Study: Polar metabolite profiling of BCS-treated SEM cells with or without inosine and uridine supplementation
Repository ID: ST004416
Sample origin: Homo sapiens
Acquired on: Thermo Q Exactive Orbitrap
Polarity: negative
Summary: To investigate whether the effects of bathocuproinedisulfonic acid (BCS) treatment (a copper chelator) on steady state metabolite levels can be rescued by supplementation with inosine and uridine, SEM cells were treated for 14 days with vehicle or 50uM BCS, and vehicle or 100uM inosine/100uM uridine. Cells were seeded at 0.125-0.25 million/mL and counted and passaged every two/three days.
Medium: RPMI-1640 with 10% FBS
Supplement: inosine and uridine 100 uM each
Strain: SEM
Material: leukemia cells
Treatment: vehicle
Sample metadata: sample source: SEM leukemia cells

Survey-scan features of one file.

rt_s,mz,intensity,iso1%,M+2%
463,383.047,1.6e6,18,-
463,112.989,1.1e6,-,-
463,357.067,9.3e5,20,-
463,201.052,8.0e5,-,-
463,305.052,6.6e5,-,-
463,319.031,6.1e5,-,-
463,183.007,4.6e5,-,-
463,148.023,4.5e5,-,-
463,269.014,3.6e5,-,-
463,278.002,3.5e5,-,-
463,515.089,3.4e5,-,-
463,291.072,3.1e5,-,-
463,179.021,2.8e5,-,-
463,178.976,2.8e5,-,-
463,246.057,2.7e5,-,-
463,177.041,2.0e5,-,-
463,245.007,1.9e5,-,-
464,215.033,9.0e5,-,-
464,125.026,7.2e5,-,-
464,215.057,6.5e5,-,-
464,233.067,5.9e5,-,-
464,263.041,4.5e5,-,-
464,201.018,2.9e5,-,-
464,293.068,2.9e5,-,-
464,329.073,2.5e5,-,-
465,382.965,3.5e5,-,-
465,368.088,3.0e5,-,-
465,246.020,2.5e5,-,-
467,369.085,1.0e6,-,-
467,134.866,4.5e5,-,-
467,382.067,4.2e5,-,-
467,217.030,3.8e5,-,-
467,382.080,3.2e5,-,-
467,223.000,3.0e5,-,-
467,163.062,2.4e5,-,-
467,274.057,2.2e5,-,-
467,203.015,2.1e5,-,-
467,131.000,1.6e5,-,-
467,379.006,1.6e5,-,-
468,383.064,1.6e6,13,-
468,145.011,1.3e6,-,-
468,197.809,1.2e6,-,-
468,469.100,2.8e5,-,-
468,84.009,1.3e5,-,-
469,143.036,3.2e5,-,-
469,297.153,2.2e5,-,-
469,308.052,2.1e5,-,-
469,224.941,1.9e5,-,-
469,335.026,1.6e5,-,-
470,348.062,1.2e6,-,-
470,402.014,5.8e5,-,-
470,381.084,4.7e5,-,-
470,193.036,3.7e5,-,-
470,279.072,2.1e5,-,-
470,226.939,1.6e5,-,-
470,215.978,1.4e5,-,-
470,448.019,1.2e5,-,-
470,234.062,1.2e5,-,-
471,465.070,4.4e5,-,-
471,437.074,4.3e5,-,-
471,432.024,3.1e5,-,-
471,438.094,2.5e5,-,-
471,254.951,2.5e5,-,-
471,318.096,2.5e5,-,-
471,379.088,1.9e5,-,-
471,145.052,1.9e5,-,-
471,203.057,1.4e5,-,-
471,253.057,1.2e5,-,-
471,138.016,1.2e5,-,-
471,127.041,1.2e5,-,-
471,198.005,1.1e5,-,-
472,255.992,7.2e5,-,-
472,439.090,7.0e5,-,-
472,346.056,5.8e5,-,-
472,331.048,5.3e5,-,-
472,212.003,2.9e5,-,-
472,172.026,2.0e5,-,-
472,497.095,1.9e5,-,-
472,272.944,1.7e5,-,-
472,92.048,1.7e5,-,-
472,410.101,1.3e5,-,-
473,461.074,9.8e5,-,-
473,350.975,1.9e5,-,-
473,222.765,1.6e5,-,-
473,418.067,1.5e5,-,-
473,285.025,1.3e5,-,-
473,191.040,1.2e5,-,-
475,383.985,4.9e5,-,-
475,563.949,4.3e5,-,-
475,139.986,2.8e5,-,-
475,377.053,1.7e5,-,-
475,409.079,1.5e5,-,-
475,406.068,1.2e5,-,-
476,168.044,5.4e5,-,-
476,419.064,5.0e5,-,-
476,407.063,4.6e5,-,-
476,495.079,4.1e5,-,-
476,417.048,2.6e5,-,-
476,513.090,1.7e5,-,-
476,98.025,1.6e5,-,-
